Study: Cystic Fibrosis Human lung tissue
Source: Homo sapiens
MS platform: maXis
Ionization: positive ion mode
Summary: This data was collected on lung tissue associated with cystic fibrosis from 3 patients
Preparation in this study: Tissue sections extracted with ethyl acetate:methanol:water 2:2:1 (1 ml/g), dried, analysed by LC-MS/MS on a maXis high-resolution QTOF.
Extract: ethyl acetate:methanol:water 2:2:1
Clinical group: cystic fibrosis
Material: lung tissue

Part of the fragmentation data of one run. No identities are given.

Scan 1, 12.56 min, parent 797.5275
mz|height
184.073|100.0
339.290|67.4
797.531|41.9
340.292|41.1
195.004|35.1
795.511|32.7
459.247|25.8
794.599|16.7
146.982|16.5
341.296|15.4

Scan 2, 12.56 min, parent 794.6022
mz|height
339.290|100.0
184.073|36.6
340.295|20.9
602.521|12.5
601.521|10.7
195.004|10.2
794.611|10.2
603.521|7.4
265.249|4.6
459.249|4.6

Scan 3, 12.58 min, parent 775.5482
mz|height
184.074|100.0
339.288|54.0
340.294|14.4
760.583|11.2
146.983|10.4
771.515|10.2
772.532|8.1
761.587|7.7
125.000|7.6
593.463|7.1

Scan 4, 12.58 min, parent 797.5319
mz|height
184.074|100.0
339.291|68.7
797.531|54.5
795.514|33.0
195.002|28.6
459.250|24.0
340.291|21.7
341.298|17.2
146.982|15.8
795.614|13.5

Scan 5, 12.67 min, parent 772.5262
mz|height
184.075|100.0
339.289|54.0
146.982|24.9
760.585|24.3
772.527|15.4
770.600|14.0
761.588|11.2
195.004|9.7
313.274|9.4
433.230|9.1

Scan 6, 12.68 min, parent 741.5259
mz|height
184.074|100.0
599.503|24.7
600.505|10.9
146.982|10.1
726.499|9.5
601.519|9.3
741.529|9.1
737.591|8.0
185.077|6.3
704.525|6.2

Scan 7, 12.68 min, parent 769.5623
mz|height
184.074|100.0
339.289|64.8
313.273|46.0
340.293|21.7
760.589|21.0
756.547|18.3
433.232|18.1
146.981|13.6
761.592|12.9
185.078|12.7

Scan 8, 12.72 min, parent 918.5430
mz|height
469.365|100.0
470.368|26.9
599.503|23.3
782.570|21.2
146.983|14.2
918.539|8.4
577.519|7.7
724.482|7.7
783.579|7.7
471.367|7.4

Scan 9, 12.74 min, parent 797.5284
mz|height
184.074|100.0
797.534|85.2
459.247|75.0
339.289|51.9
340.292|35.9
146.983|21.9
795.609|19.9
782.567|18.5
461.258|17.3
195.001|16.4

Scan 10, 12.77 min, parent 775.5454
mz|height
184.074|100.0
339.288|61.2
340.292|20.2
760.592|15.0
146.981|13.4
337.275|13.0
589.519|13.0
772.520|12.9
185.077|10.7
739.524|9.7

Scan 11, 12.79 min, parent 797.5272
mz|height
184.072|100.0
797.530|57.6
459.247|42.8
339.289|40.4
441.237|21.3
340.293|19.6
460.248|19.2
794.593|19.1
195.003|16.5
795.601|12.6

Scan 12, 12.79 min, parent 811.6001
mz|height
184.074|100.0
811.602|15.7
808.579|11.4
185.076|7.3
807.566|7.0
809.582|6.0
124.999|4.1
146.983|4.1
603.536|2.5
625.510|2.2

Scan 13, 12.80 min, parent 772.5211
mz|height
184.073|100.0
339.289|25.9
760.586|22.8
146.981|12.7
756.546|11.4
770.608|10.8
340.289|6.6
459.235|6.2
599.495|6.1
761.585|5.5

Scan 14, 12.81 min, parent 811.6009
mz|height
184.074|100.0
811.603|11.7
808.577|11.5
185.076|7.1
125.001|5.5
809.581|4.7
807.568|4.0
186.074|2.5
146.980|2.4

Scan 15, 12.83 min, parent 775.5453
mz|height
184.073|100.0
339.288|50.7
340.290|16.5
341.304|14.2
146.982|13.1
589.517|12.6
760.586|10.2
185.078|10.2
337.274|9.6
590.530|9.3

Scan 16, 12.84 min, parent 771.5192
mz|height
184.073|100.0
339.286|33.7
146.982|32.9
760.582|28.8
771.509|22.7
756.548|14.0
761.591|11.7
757.547|10.4
433.234|10.2
752.522|10.0

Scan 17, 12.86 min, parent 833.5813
mz|height
184.074|100.0
146.981|46.6
185.076|20.7
829.555|19.8
652.603|15.2
833.581|14.9
207.999|12.5
649.523|11.5
831.559|9.9
647.490|9.8

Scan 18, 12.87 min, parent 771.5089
mz|height
184.073|100.0
146.982|25.9
760.588|24.0
761.587|18.6
756.543|15.7
339.286|15.3
185.074|14.4
771.511|14.0
757.545|12.1
734.560|10.8

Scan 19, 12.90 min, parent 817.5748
mz|height
184.073|100.0
627.530|68.7
628.535|25.3
813.679|13.2
629.542|12.7
195.000|11.3
814.679|10.6
815.688|9.4
463.217|8.8
341.305|8.3

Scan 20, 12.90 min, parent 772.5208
mz|height
184.073|100.0
195.002|46.2
772.513|33.8
760.583|26.5
339.284|16.8
756.551|15.0
579.524|14.0
770.502|12.1
185.076|11.1
761.587|9.6

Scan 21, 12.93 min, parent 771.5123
mz|height
195.003|100.0
184.074|65.6
771.513|55.4
578.518|28.6
577.515|22.1
579.522|20.1
146.983|9.9
599.493|9.0
760.588|8.6
756.549|7.9

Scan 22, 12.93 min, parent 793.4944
mz|height
184.073|100.0
793.496|64.2
198.974|57.7
339.287|43.6
603.533|31.6
604.534|17.9
782.564|15.6
649.518|15.1
340.289|14.5
337.272|13.6

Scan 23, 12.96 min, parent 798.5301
mz|height
184.074|100.0
195.003|36.3
146.983|19.9
761.589|14.4
198.974|13.5
796.622|13.1
655.560|11.7
795.492|11.4
619.470|10.9
782.572|10.0

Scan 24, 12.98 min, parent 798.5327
mz|height
184.074|100.0
798.529|29.7
146.983|21.9
198.975|18.1
795.494|17.8
796.610|15.9
794.496|12.4
782.575|11.7
185.075|11.5
655.563|11.0

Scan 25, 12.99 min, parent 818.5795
mz|height
184.074|100.0
627.532|63.1
628.535|32.1
815.694|20.3
341.307|17.1
814.677|11.2
198.975|11.1
203.176|8.8
629.540|8.6
760.585|7.6

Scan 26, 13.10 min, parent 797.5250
mz|height
184.073|100.0
195.002|85.6
797.528|43.8
794.496|29.7
793.494|29.6
198.972|29.4
603.533|25.6
605.542|20.5
604.539|20.2
146.983|17.4

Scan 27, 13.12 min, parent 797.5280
mz|height
184.074|100.0
195.003|89.4
797.529|71.6
604.536|53.0
793.491|25.6
146.982|24.8
198.975|23.0
794.503|22.2
605.544|19.8
794.600|17.2

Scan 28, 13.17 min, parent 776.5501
mz|height
184.075|100.0
772.512|10.3
146.982|9.5
776.557|9.0
125.000|8.2
774.536|7.7
195.004|7.6
773.527|6.6
603.531|6.1
185.076|4.6

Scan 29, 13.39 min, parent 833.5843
mz|height
184.074|100.0
833.591|19.5
829.552|19.1
146.982|11.9
185.076|9.9
207.993|6.0
830.565|5.9
125.002|5.2

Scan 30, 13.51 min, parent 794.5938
mz|height
603.535|100.0
184.075|66.9
792.492|44.5
604.535|38.7
339.288|19.6
167.980|17.0
195.005|15.9
198.974|15.1
794.606|12.5
226.023|12.5

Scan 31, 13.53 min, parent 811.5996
mz|height
184.074|100.0
809.580|14.2
811.603|13.8
808.576|12.8
185.076|9.9
807.570|8.2
146.981|7.6
125.001|3.6
186.074|3.4
264.270|3.4

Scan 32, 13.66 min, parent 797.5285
mz|height
184.074|100.0
195.003|43.8
797.529|41.9
339.290|32.6
341.305|25.7
340.288|22.2
604.540|20.8
794.500|17.0
461.267|14.9
794.608|12.8

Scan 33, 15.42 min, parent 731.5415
mz|height
184.075|100.0
731.542|19.4
185.077|8.3
125.001|4.4

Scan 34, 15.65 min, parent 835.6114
mz|height
184.073|100.0
832.581|24.4
833.573|12.2
146.980|11.3
804.534|7.5
185.079|7.1
831.553|6.6
622.465|5.2
832.676|5.2

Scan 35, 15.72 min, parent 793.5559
mz|height
184.074|100.0
782.567|19.6
185.075|9.7
783.575|9.5
621.484|8.1
790.570|7.5
146.982|6.7
791.569|5.2
622.491|5.1
745.476|4.8

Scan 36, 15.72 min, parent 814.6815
mz|height
184.074|100.0
814.682|13.9
812.608|13.5
185.076|8.7
810.585|7.5
811.594|7.1
146.982|5.7
812.539|4.1
125.000|3.9
805.549|3.5

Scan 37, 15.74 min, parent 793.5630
mz|height
184.075|100.0
782.568|19.6
783.571|8.2
790.571|7.7
621.483|7.1
146.983|5.7
185.077|5.1
784.579|4.9
791.578|4.7
745.484|4.4

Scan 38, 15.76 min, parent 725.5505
mz|height
725.554|100.0
361.274|60.8
542.487|55.9
543.493|39.3
146.982|37.0
364.258|36.0
583.506|29.6
362.278|25.0
266.284|17.0
666.482|15.9

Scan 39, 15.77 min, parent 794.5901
mz|height
184.074|100.0
782.567|18.0
146.982|13.1
783.573|9.8
792.582|9.1
794.599|9.0
621.484|7.2
791.571|6.6
784.575|5.2
622.488|5.1

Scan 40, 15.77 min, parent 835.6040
mz|height
184.073|100.0
832.583|27.8
831.578|14.1
833.586|13.2
652.608|11.7
146.980|10.0
835.608|9.6
185.080|9.4
804.556|9.0
782.568|6.5

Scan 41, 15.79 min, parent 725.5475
mz|height
725.549|100.0
361.273|66.0
364.261|34.4
542.487|33.3
184.074|24.2
583.503|23.2
362.274|21.1
666.483|17.3
484.286|15.4
146.983|14.7

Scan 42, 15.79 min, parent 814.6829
mz|height
184.073|100.0
185.075|13.1
812.610|12.7
814.675|10.2
810.589|8.6
186.078|6.9
125.002|5.4
146.983|4.9
811.591|4.3
804.549|4.0

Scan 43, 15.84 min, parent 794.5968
mz|height
184.074|100.0
782.568|34.2
783.571|14.7
146.982|14.7
794.602|8.8
185.076|8.1
621.482|7.7
792.580|6.7
124.999|6.4
784.570|5.3

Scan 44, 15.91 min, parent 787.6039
mz|height
184.075|100.0
783.571|17.5
185.077|17.1
784.574|12.0
787.604|10.5
125.001|5.0
785.579|4.0
186.079|3.5

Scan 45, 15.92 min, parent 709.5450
mz|height
184.075|100.0
706.538|29.3
707.540|19.7
185.077|13.6
125.001|8.4
186.079|2.1

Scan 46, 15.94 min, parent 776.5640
mz|height
184.073|100.0
776.563|15.0
146.981|12.4
772.508|7.3
773.527|7.3
647.488|6.6
728.525|5.8
774.530|5.4
387.284|5.2
185.077|5.1

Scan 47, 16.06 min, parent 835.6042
mz|height
184.073|100.0
831.555|30.3
832.579|22.7
835.600|18.2
146.983|16.3
651.532|14.8
185.076|14.5
652.586|9.5
804.543|8.7
830.564|6.7

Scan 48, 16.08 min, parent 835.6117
mz|height
184.076|100.0
832.573|23.6
835.607|16.6
185.077|15.9
651.537|15.0
146.985|13.1
831.575|12.4
833.591|11.4
648.509|8.0
652.544|7.7

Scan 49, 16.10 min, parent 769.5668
mz|height
184.075|100.0
146.983|16.4
728.521|11.8
185.078|9.2
706.539|8.5
754.539|8.3
729.525|7.3
732.559|6.3
545.452|5.9
621.488|5.2

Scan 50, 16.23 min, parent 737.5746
mz|height
184.074|100.0
733.556|28.4
734.563|25.0
185.077|18.6
735.568|12.3
186.079|6.7
125.001|2.8

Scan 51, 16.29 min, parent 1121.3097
mz|height
754.534|100.0
184.073|70.6
755.532|43.3
728.518|28.7
695.452|26.2
732.551|23.5
756.537|23.5
733.558|12.8
729.523|11.5
780.554|11.0

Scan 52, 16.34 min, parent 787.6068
mz|height
184.075|100.0
787.606|13.2
185.077|6.8
784.577|4.2
783.572|4.0
125.001|3.2

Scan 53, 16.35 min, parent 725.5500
mz|height
184.074|100.0
146.982|50.0
585.528|42.4
725.550|41.7
545.454|38.0
669.448|24.2
523.478|22.6
524.481|20.2
586.531|19.4
542.490|18.7

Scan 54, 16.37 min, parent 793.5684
mz|height
184.075|100.0
605.553|29.1
606.555|17.0
651.538|10.5
790.569|9.4
185.079|9.2
754.540|7.6
782.571|6.7
146.982|6.4
780.562|6.2

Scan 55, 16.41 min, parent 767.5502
mz|height
184.074|100.0
146.982|29.0
754.540|19.6
755.544|14.0
732.550|13.3
627.536|6.6
597.491|6.6
185.076|6.3
756.535|6.0
695.460|5.7

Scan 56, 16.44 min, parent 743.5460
mz|height
184.074|100.0
732.553|33.9
733.556|19.1
146.982|13.7
571.471|11.9
728.524|10.6
185.076|9.1
729.525|8.3
734.569|8.1
549.487|7.6

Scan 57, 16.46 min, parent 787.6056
mz|height
184.075|100.0
787.604|15.9
185.077|6.9
784.579|4.4
605.550|3.6
783.569|3.5
125.000|2.8

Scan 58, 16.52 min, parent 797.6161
mz|height
184.074|100.0
605.549|36.1
146.982|20.6
606.557|18.7
780.549|11.6
195.008|10.0
795.618|9.8
782.553|8.5
185.076|7.9
797.612|7.6

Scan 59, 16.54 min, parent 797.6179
mz|height
184.075|100.0
605.552|30.2
606.559|14.7
146.984|13.1
185.078|9.8
797.617|9.5
780.549|8.3
794.595|7.8
195.004|6.7
782.568|6.4

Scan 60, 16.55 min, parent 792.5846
mz|height
184.075|100.0
605.553|40.6
606.554|20.1
146.984|15.3
792.590|13.2
788.604|9.4
185.079|8.8
790.558|7.5
186.078|7.1
754.542|6.6
